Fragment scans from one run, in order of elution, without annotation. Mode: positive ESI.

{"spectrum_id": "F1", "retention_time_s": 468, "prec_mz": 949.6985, "mz_values": [402.3711,401.3736,385.3688,384.3688,383.3659,378.2713,377.2741,337.2628,313.2500,263.2376,245.2229,243.2120,231.1992,229.1935,217.2020,203.1768,177.0355,141.0173], "intensity_values": [0.09,0.18,0.16,0.31,1.00,0.06,0.09,0.10,0.06,0.24,0.09,0.09,0.06,0.10,0.07,0.17,0.07,0.07]}

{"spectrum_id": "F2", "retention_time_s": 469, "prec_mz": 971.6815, "mz_values": [620.4065,619.4172,618.4023,617.3997,530.2249,499.1826,459.3743,443.3462,404.2096,379.2750,378.2706,377.2677,337.2719,333.2466,217.0335,200.0197,199.0202,198.9820], "intensity_values": [0.05,0.11,0.13,0.76,0.05,0.05,0.15,0.06,0.06,0.05,0.12,0.58,0.07,0.05,0.07,0.10,1.00,0.05]}

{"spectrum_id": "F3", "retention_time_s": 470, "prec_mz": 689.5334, "mz_values": [379.2668,378.2687,377.2659,336.2572,335.2540,333.2327,332.2301], "intensity_values": [0.03,0.25,1.00,0.06,0.27,0.02,0.03]}

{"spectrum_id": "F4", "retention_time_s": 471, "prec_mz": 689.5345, "mz_values": [378.2726,377.2664,336.2573,335.2574,332.2319,331.2294], "intensity_values": [0.20,1.00,0.04,0.19,0.04,0.03]}

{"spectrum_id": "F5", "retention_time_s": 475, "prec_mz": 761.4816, "mz_values": [761.4836,759.5792,664.3748,585.3702,490.3208,446.1679,438.2854,398.2010,383.2899,377.2706,351.2463,331.2104,280.2416,210.1105,185.0787,184.0740,182.0651,126.0832], "intensity_values": [0.88,0.06,0.06,0.05,0.05,0.05,0.05,0.05,0.05,0.07,0.05,0.06,0.05,0.05,0.05,1.00,0.06,0.05]}

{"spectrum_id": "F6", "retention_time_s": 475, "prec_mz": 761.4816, "mz_values": [761.4799,758.5783,618.4111,587.3637,571.3649,517.2641,499.3136,433.2818,407.2161,398.2020,393.1916,392.2621,377.2686,308.2312,251.1719,185.0759,184.0726,147.1141], "intensity_values": [1.00,0.05,0.03,0.03,0.02,0.02,0.02,0.02,0.04,0.03,0.02,0.03,0.04,0.03,0.03,0.12,0.56,0.03]}

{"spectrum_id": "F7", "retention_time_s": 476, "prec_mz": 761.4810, "mz_values": [761.4833,759.4542,744.4673,718.4706,717.4575,665.4396,664.4330,618.4190,499.3638,403.2810,378.2654,377.2631,332.1381,213.1248,187.1082,185.0782,184.0743,103.0757], "intensity_values": [1.00,0.02,0.02,0.03,0.03,0.04,0.05,0.02,0.02,0.03,0.01,0.02,0.01,0.02,0.01,0.03,0.25,0.02]}

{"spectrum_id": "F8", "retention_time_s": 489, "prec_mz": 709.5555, "mz_values": [707.5349,707.4566,450.3279,403.2228,388.2713,380.2821,379.2810,378.2684,377.2630,354.2668,353.2654,351.2322,343.1017,263.2358,219.0959,129.1480,117.0641,95.0839], "intensity_values": [0.04,0.02,0.02,0.03,0.03,0.16,0.70,0.04,0.09,0.20,1.00,0.03,0.02,0.03,0.02,0.03,0.03,0.03]}

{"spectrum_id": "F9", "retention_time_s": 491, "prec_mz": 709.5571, "mz_values": [707.5102,707.4695,381.2946,380.2849,379.2833,378.2885,355.2764,354.2716,353.2656,353.2094,350.2748,349.2083,184.0666,109.1018], "intensity_values": [0.03,0.02,0.02,0.18,0.82,0.03,0.05,0.17,1.00,0.03,0.02,0.03,0.02,0.03]}

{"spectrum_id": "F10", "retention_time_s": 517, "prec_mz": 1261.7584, "mz_values": [415.1708,367.1410,367.1061,366.1409,335.2539,308.8165,204.0871,186.0714], "intensity_values": [0.03,0.15,0.07,1.00,0.04,0.04,0.28,0.06]}

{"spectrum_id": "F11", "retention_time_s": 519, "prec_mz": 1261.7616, "mz_values": [573.5414,572.5180,528.1779,367.1410,366.1397,366.0942,296.2238,204.0895,203.1798,186.0765,126.0577], "intensity_values": [0.03,0.02,0.02,0.18,1.00,0.04,0.02,0.20,0.03,0.04,0.02]}

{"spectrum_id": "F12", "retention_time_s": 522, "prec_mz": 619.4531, "mz_values": [619.4566,558.0154,541.0190,540.0089,507.3353,477.9795,475.9917,456.0281,455.9932,421.2047,413.9736,395.9666,393.9756,321.1674,289.9426,179.1423,109.1044,91.0533], "intensity_values": [0.29,0.58,0.12,1.00,0.12,0.47,0.21,0.12,0.16,0.13,0.29,0.14,0.14,0.12,0.20,0.18,0.14,0.13]}

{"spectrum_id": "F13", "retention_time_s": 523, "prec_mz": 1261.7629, "mz_values": [572.5174,367.1419,366.1380,204.0880,186.0775,138.0517], "intensity_values": [0.03,0.13,1.00,0.16,0.03,0.02]}

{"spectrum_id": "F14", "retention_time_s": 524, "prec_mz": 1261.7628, "mz_values": [572.5366,368.1473,367.1421,366.1396,204.0869,186.0777], "intensity_values": [0.03,0.02,0.15,1.00,0.23,0.03]}

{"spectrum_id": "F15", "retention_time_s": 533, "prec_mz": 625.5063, "mz_values": [623.4087,623.0388,622.9829,622.0309,560.0171,558.0082,540.0042,477.9955,455.9912,239.2323,228.9679,204.9747,192.1497,189.1121,181.1381,142.9965,131.0831,109.0977], "intensity_values": [0.04,0.23,0.04,1.00,0.05,0.09,0.12,0.09,0.05,0.04,0.04,0.04,0.05,0.04,0.04,0.04,0.06,0.06]}

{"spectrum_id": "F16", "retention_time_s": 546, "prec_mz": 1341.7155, "mz_values": [367.1408,367.0994,366.1382,204.0891], "intensity_values": [0.11,0.06,1.00,0.17]}

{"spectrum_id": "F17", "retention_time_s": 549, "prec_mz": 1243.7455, "mz_values": [843.1187,607.2734,588.4269,368.1532,367.1409,366.1400,366.0828,204.0843,186.0790,185.8946], "intensity_values": [0.05,0.05,0.04,0.04,0.21,1.00,0.04,0.12,0.06,0.04]}

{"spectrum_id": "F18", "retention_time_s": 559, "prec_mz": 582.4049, "mz_values": [504.3636,300.1413,299.1388,287.1344,286.1320,269.1035,253.2189,235.2050,227.1166,221.1521,217.1944,211.1493,197.1320,165.0901,163.1110,161.1297,133.1044,119.0852], "intensity_values": [0.03,0.15,1.00,0.04,0.23,0.04,0.03,0.04,0.03,0.06,0.04,0.03,0.05,0.04,0.03,0.04,0.04,0.03]}

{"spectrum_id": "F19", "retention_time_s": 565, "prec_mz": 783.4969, "mz_values": [383.2380,200.1388,199.1346,185.1203,185.0771,184.0716,181.1155,177.0526,175.8618,175.1363,175.1083,147.0984,143.1099,133.0824,125.0953,117.0939,115.0728,99.0830], "intensity_values": [0.07,0.10,0.12,0.18,0.06,1.00,0.07,0.26,0.06,0.10,0.06,0.10,0.06,0.08,0.11,0.10,0.06,0.06]}

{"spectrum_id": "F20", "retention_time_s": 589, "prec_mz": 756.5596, "mz_values": [756.5605,292.2322,273.1797,205.1165,191.1242,184.0725,119.0922,89.0595], "intensity_values": [1.00,0.05,0.05,0.05,0.06,0.13,0.05,0.04]}

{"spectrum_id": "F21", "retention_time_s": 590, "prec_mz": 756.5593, "mz_values": [756.5615,429.2965,408.3515,393.3378,369.3503,337.2751,306.2794,301.2728,265.1341,220.1415,191.1894,185.1311,184.0719,175.1337,147.1009,103.0762], "intensity_values": [1.00,0.03,0.04,0.04,0.04,0.04,0.05,0.03,0.04,0.04,0.04,0.05,0.23,0.05,0.06,0.06]}

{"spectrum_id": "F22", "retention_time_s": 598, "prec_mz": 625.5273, "mz_values": [623.0303,622.9598,622.0295,558.0156,542.0111,540.0094,478.9829,477.9919,290.0046,280.2487,248.9720,198.1139,165.1680,148.9634,137.0962,137.0600,121.1007,107.0882], "intensity_values": [0.33,0.06,1.00,0.07,0.06,0.18,0.06,0.13,0.05,0.05,0.05,0.05,0.11,0.05,0.06,0.05,0.07,0.11]}

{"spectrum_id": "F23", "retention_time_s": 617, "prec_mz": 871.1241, "mz_values": [737.5040,447.2931,425.3137,407.2994,389.2526,349.2561,292.2216,291.2163,273.1894,244.1636,233.1732,175.1337,159.1380,157.1246,117.0908,115.0748,101.0974,99.0787], "intensity_values": [0.16,0.20,0.14,0.14,0.25,0.20,0.16,0.25,0.19,0.20,0.67,1.00,0.18,0.52,0.58,0.38,0.15,0.25]}

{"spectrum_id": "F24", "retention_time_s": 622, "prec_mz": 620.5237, "mz_values": [558.0183,540.0111,496.0019,477.9841,416.0018,415.9710,393.9567,391.9808,375.9581,349.2418,309.3186,247.9327,235.1381,217.0446,171.1160,163.1053,122.1028,117.0304], "intensity_values": [0.36,1.00,0.17,0.24,0.18,0.30,0.23,0.24,0.19,0.22,0.19,0.18,0.18,0.18,0.18,0.21,0.23,0.18]}

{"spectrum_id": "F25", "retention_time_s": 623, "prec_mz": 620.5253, "mz_values": [558.0039,540.0153,477.9972,476.0036,455.9857,415.9818,413.9691,393.9550,351.9583,331.9507,311.9580,274.9365,259.1657,248.9873,152.1151,149.1303,135.1189,118.8976], "intensity_values": [0.60,1.00,0.46,0.23,0.41,0.19,0.30,0.22,0.19,0.37,0.20,0.23,0.20,0.21,0.18,0.23,0.27,0.20]}

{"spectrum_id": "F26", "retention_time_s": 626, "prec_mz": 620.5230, "mz_values": [541.0114,540.0079,477.9863,477.9215,476.0003,455.9822,393.9868,329.9770,329.9310,311.9550,292.8857,259.1742,233.1926,179.1452,151.1442,142.9415,141.0924,109.1005], "intensity_values": [0.26,1.00,0.52,0.25,0.39,0.24,0.23,0.23,0.26,0.33,0.31,0.25,0.25,0.23,0.24,0.23,0.24,0.27]}

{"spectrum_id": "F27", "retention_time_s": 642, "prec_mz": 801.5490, "mz_values": [801.5518,741.5710,740.5508,737.5133,679.4771,601.5195,523.3865,522.3066,521.3034,501.3244,337.2702,235.2567,198.8713,147.1069,117.0917,115.0749,108.0896,95.0881], "intensity_values": [1.00,0.09,0.09,0.08,0.07,0.06,0.06,0.16,0.14,0.07,0.09,0.07,0.07,0.08,0.13,0.08,0.06,0.07]}

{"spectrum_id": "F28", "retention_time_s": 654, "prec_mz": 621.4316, "mz_values": [590.3636,583.3915,505.3335,494.9173,447.2946,389.2498,383.3152,224.1572,196.1453,177.1642,175.1340,117.0917], "intensity_values": [0.40,0.37,0.53,0.38,0.58,0.40,0.40,0.44,0.52,0.38,1.00,0.82]}

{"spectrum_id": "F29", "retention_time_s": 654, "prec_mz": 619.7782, "mz_values": [617.4529,545.3604,504.2803,473.3534,447.2809,437.7751,299.1586,233.1764,198.8672,183.1395,164.1464,122.1064,117.0919], "intensity_values": [0.83,0.46,0.52,0.43,1.00,0.46,0.39,0.58,0.48,0.44,0.58,0.39,0.65]}

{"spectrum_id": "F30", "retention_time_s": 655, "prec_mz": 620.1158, "mz_values": [617.4518,503.3054,467.2931,447.2910,407.2925,393.3000,389.2578,343.2095,293.2472,273.1752,233.1658,232.1724,189.0256,175.1314,157.1235,157.0891], "intensity_values": [0.69,0.31,0.27,1.00,0.32,0.33,0.25,0.23,0.25,0.23,0.27,0.24,0.22,0.61,0.44,0.24]}

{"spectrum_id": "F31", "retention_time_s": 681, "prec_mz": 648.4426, "mz_values": [648.4395,621.4114,563.3709,505.3345,467.3091,448.2958,447.2939,438.2869,409.2656,389.2540,380.2469,313.1981,273.1885,244.1640,233.1738,186.1242,175.1340,117.0907], "intensity_values": [1.00,0.22,0.14,0.21,0.22,0.16,0.28,0.16,0.29,0.27,0.18,0.12,0.12,0.13,0.20,0.31,0.14,0.13]}

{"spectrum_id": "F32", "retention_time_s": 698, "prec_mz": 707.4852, "mz_values": [663.4655,648.5121,641.4945,640.5059,639.4957,639.4172,608.3906,607.3865,552.3328,495.3069,431.2662,389.2434,352.2285,337.2742,202.0622,187.9936,165.1015,80.9507], "intensity_values": [0.10,0.06,0.13,0.30,1.00,0.09,0.06,0.12,0.09,0.09,0.06,0.06,0.06,0.10,0.06,0.06,0.06,0.06]}

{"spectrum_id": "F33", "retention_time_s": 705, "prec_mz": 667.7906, "mz_values": [667.7938,621.4268,563.3768,525.3493,505.3435,447.2935,438.2883,409.2662,389.2532,342.2182,313.2039,273.1858,247.8323,244.1650,215.1458,186.1242,157.1268,117.0927], "intensity_values": [1.00,0.23,0.19,0.13,0.18,0.29,0.20,0.22,0.22,0.18,0.15,0.23,0.20,0.12,0.28,0.33,0.17,0.16]}

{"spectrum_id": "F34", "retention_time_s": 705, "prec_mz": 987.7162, "mz_values": [987.7123,737.4887,679.4535,640.4407,639.4971,327.3790,326.3779,302.2005,291.2179,273.1831,244.1674,233.1741,215.1610,175.1331,159.1362,117.0893,115.0722,99.0799], "intensity_values": [0.09,0.09,0.10,0.09,0.19,0.15,1.00,0.09,0.09,0.20,0.19,0.09,0.12,0.10,0.16,0.19,0.12,0.10]}

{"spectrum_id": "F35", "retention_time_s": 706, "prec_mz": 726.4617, "mz_values": [688.4347,687.4360,686.4415,686.3394,685.4363,685.3121,607.4402], "intensity_values": [0.03,0.11,0.53,0.02,1.00,0.03,0.03]}

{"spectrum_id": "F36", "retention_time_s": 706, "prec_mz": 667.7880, "mz_values": [667.7898,621.4117,563.3749,505.3335,496.3277,467.3086,447.2915,438.2871,409.2660,389.2553,267.1751,247.8310,233.1753,215.1463,186.1238,175.1333,157.1042,117.0912], "intensity_values": [1.00,0.13,0.09,0.12,0.11,0.13,0.13,0.12,0.09,0.09,0.08,0.08,0.08,0.13,0.19,0.09,0.07,0.09]}

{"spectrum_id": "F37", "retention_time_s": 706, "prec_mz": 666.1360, "mz_values": [621.4180,607.3918,563.3781,505.3373,447.2948,438.2768,409.2679,389.2544,371.2436,273.1887,247.8308,244.1650,233.1750,215.1455,186.1243,175.1341,157.1052,117.0915], "intensity_values": [0.72,0.45,0.54,0.78,0.91,0.56,0.62,0.77,0.43,0.50,0.46,0.41,0.92,0.79,1.00,0.66,0.67,0.56]}

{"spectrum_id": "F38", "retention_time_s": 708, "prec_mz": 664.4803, "mz_values": [621.4177,607.3874,505.3329,496.3234,467.3015,447.2990,409.7610,389.2516,380.2396,351.2258,273.1860,244.1632,233.1754,215.1453,186.1232,175.1329,157.1228,117.0924], "intensity_values": [0.42,0.26,0.32,0.21,0.21,0.46,0.22,0.52,0.30,0.23,0.23,0.51,0.49,0.39,1.00,0.26,0.27,0.39]}

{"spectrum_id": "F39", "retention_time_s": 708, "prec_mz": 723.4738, "mz_values": [686.4467,686.4296,685.4358,685.2972,685.2342,665.4987,594.9210,374.7055,216.0476], "intensity_values": [0.12,0.11,1.00,0.04,0.04,0.04,0.04,0.04,0.04]}

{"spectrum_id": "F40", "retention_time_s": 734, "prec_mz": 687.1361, "mz_values": [687.1395,685.4376,679.4611,621.4196,505.3396,467.3097,447.2967,438.2842,409.2695,389.2513,380.7492,380.2491,273.1874,244.1671,215.1473,186.1237,157.1061,117.0892], "intensity_values": [1.00,0.16,0.16,0.14,0.14,0.14,0.27,0.14,0.22,0.23,0.14,0.15,0.13,0.13,0.26,0.32,0.12,0.14]}

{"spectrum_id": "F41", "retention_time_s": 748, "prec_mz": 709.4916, "mz_values": [643.5143,642.5106,641.5071,458.9731,362.0088,338.2585,337.2724,303.2378,133.9832,117.0907], "intensity_values": [0.13,0.41,1.00,0.06,0.05,0.06,0.05,0.05,0.05,0.05]}

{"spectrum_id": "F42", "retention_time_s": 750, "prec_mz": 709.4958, "mz_values": [643.5054,642.5140,641.5132,384.1912,359.2606,277.1551,90.9759], "intensity_values": [0.18,0.39,1.00,0.03,0.04,0.04,0.12]}

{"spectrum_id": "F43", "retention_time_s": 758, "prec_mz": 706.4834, "mz_values": [687.4528,642.5181,642.4683,641.5104,621.4219,563.3751,506.3810,505.3346,447.2859,389.2483,380.2447,371.2394,273.2014,267.1769,247.8265,233.1718,226.9535,157.1164], "intensity_values": [0.05,0.22,0.07,1.00,0.08,0.07,0.05,0.11,0.06,0.08,0.06,0.05,0.04,0.05,0.05,0.08,0.08,0.05]}

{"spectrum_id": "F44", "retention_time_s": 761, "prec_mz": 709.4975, "mz_values": [643.5421,642.5267,641.5154,505.3288,496.3150,400.9920,389.2469,351.7288,344.0138,242.9295,233.1644,176.0637,175.1413,162.0493,134.9898], "intensity_values": [0.06,0.36,1.00,0.09,0.06,0.06,0.09,0.06,0.06,0.06,0.08,0.17,0.06,0.08,0.08]}

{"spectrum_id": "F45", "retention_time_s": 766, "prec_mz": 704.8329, "mz_values": [505.3373,447.2852,438.7858,438.2935,409.2643,389.2483,380.2512,302.2078,273.1841,267.1782,244.1650,233.1717,226.9465,215.1410,186.1255,175.1293,157.1202,117.0914], "intensity_values": [0.47,0.46,0.49,0.52,0.48,0.64,0.46,0.42,0.56,0.47,0.60,0.58,0.41,0.61,1.00,0.60,0.50,0.71]}

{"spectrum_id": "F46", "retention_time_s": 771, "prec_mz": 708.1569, "mz_values": [706.4836,706.1506,679.4617,621.4164,496.3297,467.3051,438.7887,438.2861,409.7672,409.2702,389.2476,380.2478,302.2058,267.1795,247.8264,233.1780,215.1490,186.1222], "intensity_values": [0.96,1.00,0.05,0.04,0.05,0.04,0.05,0.07,0.05,0.05,0.04,0.05,0.06,0.04,0.06,0.05,0.05,0.05]}

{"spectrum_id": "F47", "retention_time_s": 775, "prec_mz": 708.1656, "mz_values": [706.4835,706.1509,679.4654,621.4173,505.3327,496.8287,496.3178,467.3169,447.3004,438.2823,409.2662,389.2546,380.2472,273.1866,248.1638,247.8341,244.1675,186.1242], "intensity_values": [1.00,0.98,0.03,0.03,0.02,0.03,0.03,0.03,0.04,0.02,0.04,0.03,0.04,0.03,0.04,0.04,0.03,0.04]}

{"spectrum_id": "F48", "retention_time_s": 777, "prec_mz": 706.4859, "mz_values": [706.4858,679.4634,563.3784,496.8302,496.3293,467.3095,447.2951,438.7933,438.2881,409.2674,389.2534,273.1877,247.8300,244.1662,215.1462,186.1247,175.1336,117.0927], "intensity_values": [1.00,0.03,0.02,0.02,0.02,0.04,0.03,0.02,0.04,0.03,0.02,0.03,0.02,0.02,0.02,0.05,0.02,0.02]}

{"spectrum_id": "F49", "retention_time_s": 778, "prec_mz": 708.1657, "mz_values": [708.1609,706.4860,706.1520,554.8770,554.3738,496.3326,468.3150,438.2878,409.2703,380.2484,215.1464,186.1246,157.1053], "intensity_values": [0.02,1.00,0.87,0.02,0.02,0.02,0.02,0.03,0.03,0.02,0.02,0.04,0.03]}

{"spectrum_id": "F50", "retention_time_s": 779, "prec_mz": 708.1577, "mz_values": [708.1623,706.4886,706.1528,679.4767,496.3299,467.3158,447.2977,438.7867,438.2904,409.7752,409.2648,380.2481,267.1792,247.8318,244.1684,233.1705,186.1239,117.0897], "intensity_values": [0.03,1.00,0.99,0.03,0.04,0.04,0.04,0.03,0.04,0.03,0.05,0.04,0.03,0.03,0.04,0.03,0.05,0.03]}

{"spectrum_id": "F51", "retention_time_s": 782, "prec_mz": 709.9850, "mz_values": [708.1648,707.8119,707.4918,707.1544,706.8175,706.4877,706.1498,612.4108,554.9462,438.2922,418.7907,410.7623,379.2336,273.1745,227.1116,226.9496,216.9181,158.9628], "intensity_values": [0.12,0.08,0.22,0.47,1.00,0.76,0.52,0.06,0.05,0.07,0.05,0.05,0.08,0.05,0.05,0.09,0.06,0.06]}

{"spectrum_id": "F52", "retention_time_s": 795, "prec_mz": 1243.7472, "mz_values": [1070.6382,876.1050,368.1516,367.1401,366.1371,366.0776,204.0843,138.0646], "intensity_values": [0.05,0.06,0.07,0.26,1.00,0.11,0.23,0.09]}

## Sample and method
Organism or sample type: Mus musculus
MS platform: maXis
Preparation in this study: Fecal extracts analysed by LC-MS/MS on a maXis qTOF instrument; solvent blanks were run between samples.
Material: feces
Time: week 2, t=0
Treatment: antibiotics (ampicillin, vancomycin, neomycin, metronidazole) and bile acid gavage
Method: maXis qTOF, LC-MS/MS
Dataset: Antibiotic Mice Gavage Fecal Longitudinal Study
